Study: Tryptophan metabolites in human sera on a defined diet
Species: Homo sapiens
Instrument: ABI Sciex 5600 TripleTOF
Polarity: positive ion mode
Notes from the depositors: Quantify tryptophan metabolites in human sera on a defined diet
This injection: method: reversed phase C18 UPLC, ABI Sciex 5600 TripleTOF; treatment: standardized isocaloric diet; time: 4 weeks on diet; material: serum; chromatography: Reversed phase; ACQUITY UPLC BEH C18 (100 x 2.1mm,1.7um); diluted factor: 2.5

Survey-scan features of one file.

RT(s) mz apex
1134 310.271 6.3e1
1136 441.350 1.6e2
1136 393.336 1.3e2
1136 264.269 8.4e1
1139 229.169 1.1e2
1139 470.423 6.1e1
1141 108.090 3.4e2
1141 423.821 3.3e2
1141 299.330 1.8e2
1141 415.318 1.6e2
1141 385.362 9.3e1
1141 428.844 8.4e1
1141 366.349 6.9e1
1141 239.267 5.8e1
1141 253.170 5.2e1
1141 421.805 5.0e1
1143 296.329 7.9e2
1143 319.230 6.9e2
1143 390.820 6.8e2
1143 357.847 6.5e2
1143 479.392 6.4e2
1143 410.812 5.5e2
1143 409.805 4.5e2
1143 385.332 3.8e2
1143 250.206 3.3e2
1143 350.336 2.8e2
1143 195.122 2.3e2
1143 235.194 2.2e2
1143 313.179 2.1e2
1143 191.162 2.1e2
1143 351.343 1.9e2
1143 273.200 1.8e2
1143 193.179 1.7e2
1143 261.159 1.6e2
1143 199.116 1.6e2
1143 279.300 1.5e2
1143 241.280 1.4e2
1143 175.168 1.3e2
1143 215.148 1.3e2
1143 415.828 1.3e2
1143 220.204 1.2e2
1143 137.110 1.2e2
1143 185.132 1.1e2
1143 436.327 1.0e2
1143 251.154 9.8e1
1143 164.160 9.5e1
1143 221.177 9.2e1
1143 234.116 8.6e1
1143 414.820 7.6e1
1143 381.323 7.3e1
1143 297.276 6.4e1
1143 149.147 6.1e1
1145 209.177 2.8e2
1145 403.827 2.4e2
1145 211.192 2.1e2
1145 208.192 1.9e2
1145 244.218 1.7e2
1145 173.149 1.5e2
1145 198.206 1.3e2
1145 341.206 9.1e1
1145 367.343 9.1e1
1145 398.306 7.5e1
1145 401.308 6.6e1
1145 211.133 4.9e1
1145 81.058 4.5e1
1148 429.425 3.9e2
1148 221.198 1.7e2
1148 266.203 1.6e2
1148 431.437 1.4e2
1148 128.971 6.3e1
1150 371.403 3.8e2
1150 404.834 1.2e2
1150 386.303 1.1e2
1150 469.424 1.0e2
1150 422.811 1.0e2
1150 101.973 7.0e1
1150 223.193 6.6e1
1150 147.129 5.5e1
1150 91.020 4.6e1
1152 217.128 3.4e2
1152 173.096 2.5e2
1152 239.115 1.9e2
1152 339.307 1.8e2
1152 97.962 1.5e2
1152 300.180 1.3e2
1152 144.010 1.3e2
1152 213.170 1.3e2
1152 393.254 1.2e2
1152 419.807 1.1e2
1152 313.184 1.0e2
1152 171.098 1.0e2
1152 140.000 8.7e1
1152 161.149 8.4e1
1152 243.235 7.6e1
1152 187.078 7.3e1
1152 253.208 5.1e1
1152 171.161 4.6e1
1152 435.824 4.3e1
1155 126.972 2.5e2
1155 256.293 8.6e1
1155 424.827 8.6e1
1155 158.168 5.2e1
1157 219.199 1.4e2
1157 270.308 1.3e2
1157 140.082 1.0e2
1157 327.117 8.7e1
1157 239.263 6.7e1
1157 143.120 3.0e1
1159 220.136 1.7e2
1159 108.971 1.1e2
1159 138.143 3.3e1
1164 132.016 2.8e2
1164 145.049 1.1e2
1164 192.960 6.1e1
1164 88.020 6.0e1
1164 170.111 4.1e1
1164 183.123 3.3e1
1168 163.092 4.3e1
1168 62.986 3.6e1
1168 88.119 3.5e1
1175 279.126 1.7e2
1175 139.090 6.7e1
1175 139.053 6.7e1
1178 218.952 4.7e1
1180 116.986 2.9e2
1180 391.331 2.4e2
1180 101.972 1.5e2
1180 130.098 1.1e2
1180 149.970 5.9e1
1182 104.966 5.9e1
1182 88.987 3.8e1
1185 371.145 1.8e2
1185 285.855 8.6e1
1185 234.118 8.3e1
1185 283.859 6.8e1
1185 173.998 4.9e1
1189 313.179 3.1e2
1189 295.890 3.0e2
1189 180.008 2.4e2
1189 196.934 2.1e2
1189 197.934 1.7e2
1189 150.946 1.7e2
1189 327.119 9.7e1
